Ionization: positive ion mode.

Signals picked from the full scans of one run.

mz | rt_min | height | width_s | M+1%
672.639 | 17.43 | 4.3e1 | 9 | -
548.515 | 17.43 | 3.7e1 | 3 | -
559.498 | 17.43 | 2.3e1 | 7 | -
540.552 | 17.44 | 4.4e1 | 9 | -
579.562 | 17.44 | 4.3e1 | 7 | -
670.626 | 17.44 | 2.6e1 | 8 | -
687.661 | 17.44 | 1.8e1 | 7 | -
514.548 | 17.44 | 1.6e1 | 6 | -
624.642 | 17.45 | 4.4e1 | 2 | -
537.519 | 17.45 | 2.6e1 | 4 | -
611.641 | 17.45 | 2.3e1 | 4 | -
526.541 | 17.45 | 3.7e1 | 6 | -
619.609 | 17.45 | 3.4e1 | 3 | -
217.107 | 17.45 | 2.5e1 | 10 | -
654.597 | 17.45 | 2.5e1 | 4 | -
572.516 | 17.45 | 2.4e1 | 6 | -
659.627 | 17.45 | 2.3e1 | 7 | -
494.466 | 17.45 | 1.7e1 | 5 | -
157.087 | 17.45 | 9.0e0 | 4 | -
609.606 | 17.46 | 3.9e1 | 9 | -
651.651 | 17.46 | 3.4e1 | 5 | -
628.569 | 17.46 | 3.2e1 | 6 | -
413.279 | 17.46 | 3.0e1 | 17 | -
716.701 | 17.46 | 2.8e1 | 11 | -
732.709 | 17.46 | 2.0e1 | 4 | -
760.748 | 17.46 | 1.4e1 | 4 | -
723.654 | 17.46 | 1.0e1 | 4 | -
182.965 | 17.46 | 7.1e0 | 6 | -
666.693 | 17.47 | 3.5e1 | 3 | -
508.493 | 17.47 | 3.3e1 | 6 | -
645.639 | 17.47 | 2.0e1 | 4 | -
170.098 | 17.47 | 1.3e1 | 3 | -
729.702 | 17.47 | 1.3e1 | 4 | -
678.690 | 17.48 | 3.9e1 | 5 | -
642.593 | 17.48 | 3.3e1 | 8 | -
507.464 | 17.48 | 2.0e1 | 4 | -
469.468 | 17.48 | 8.1e0 | 4 | -
574.536 | 17.49 | 4.6e1 | 5 | -
537.511 | 17.49 | 3.0e1 | 5 | -
673.627 | 17.49 | 2.7e1 | 7 | -
399.321 | 17.49 | 1.9e1 | 3 | -
582.604 | 17.50 | 4.4e1 | 3 | -
688.665 | 17.50 | 3.7e1 | 7 | -
633.610 | 17.50 | 3.4e1 | 5 | -
652.686 | 17.50 | 3.1e1 | 4 | -
653.702 | 17.50 | 1.8e1 | 4 | -
229.148 | 17.50 | 1.7e1 | 6 | -
391.289 | 17.50 | 1.6e1 | 4 | -
571.599 | 17.50 | 1.2e1 | 4 | -
563.529 | 17.50 | 3.3e1 | 7 | -
504.462 | 17.50 | 1.8e1 | 3 | -
555.466 | 17.50 | 1.1e1 | 2 | -
619.597 | 17.51 | 3.8e1 | 7 | -
623.625 | 17.51 | 3.5e1 | 6 | -
617.587 | 17.51 | 2.8e1 | 7 | -
728.716 | 17.51 | 2.3e1 | 4 | -
513.430 | 17.51 | 1.3e1 | 4 | -
784.736 | 17.51 | 6.1e0 | 6 | -
588.546 | 17.52 | 3.9e1 | 12 | -
677.664 | 17.52 | 3.3e1 | 6 | -
493.449 | 17.52 | 1.5e1 | 6 | -
660.652 | 17.53 | 4.2e1 | 8 | -
637.631 | 17.53 | 3.3e1 | 5 | -
534.509 | 17.53 | 3.2e1 | 7 | -
615.554 | 17.53 | 3.0e1 | 10 | -
686.661 | 17.53 | 2.5e1 | 3 | -
699.667 | 17.53 | 1.5e1 | 4 | -
602.570 | 17.54 | 4.3e1 | 6 | -
603.560 | 17.54 | 3.4e1 | 3 | -
714.677 | 17.54 | 2.7e1 | 6 | -
583.603 | 17.54 | 2.5e1 | 10 | -
339.351 | 17.54 | 2.0e1 | 6 | -
149.942 | 17.54 | 7.1e0 | 4 | -
644.622 | 17.55 | 4.3e1 | 3 | -
524.518 | 17.55 | 3.8e1 | 11 | -
510.505 | 17.55 | 3.1e1 | 5 | -
728.685 | 17.55 | 2.4e1 | 7 | -
129.991 | 17.55 | 2.1e1 | 5 | -
507.473 | 17.55 | 1.6e1 | 4 | -
173.082 | 17.55 | 8.1e0 | 5 | -
589.544 | 17.55 | 3.5e1 | 7 | -
560.520 | 17.55 | 3.0e1 | 8 | -
669.627 | 17.55 | 1.8e1 | 9 | -
514.531 | 17.55 | 1.6e1 | 5 | -
124.088 | 17.55 | 1.6e1 | 6 | -
665.669 | 17.56 | 2.2e1 | 3 | -
523.500 | 17.56 | 1.8e1 | 3 | -
541.567 | 17.56 | 1.4e1 | 6 | -
655.576 | 17.57 | 2.5e1 | 6 | -
547.511 | 17.57 | 2.4e1 | 5 | -
591.563 | 17.58 | 3.3e1 | 7 | -
579.574 | 17.58 | 3.0e1 | 5 | -
663.671 | 17.58 | 2.6e1 | 3 | -
215.136 | 17.58 | 2.1e1 | 4 | -
229.146 | 17.58 | 2.0e1 | 4 | -
100.114 | 17.59 | 4.3e1 | 4 | -
581.587 | 17.60 | 3.0e1 | 4 | -
661.650 | 17.60 | 2.5e1 | 3 | -
462.855 | 17.60 | 1.7e1 | 5 | -
186.148 | 17.60 | 9.9e0 | 4 | -
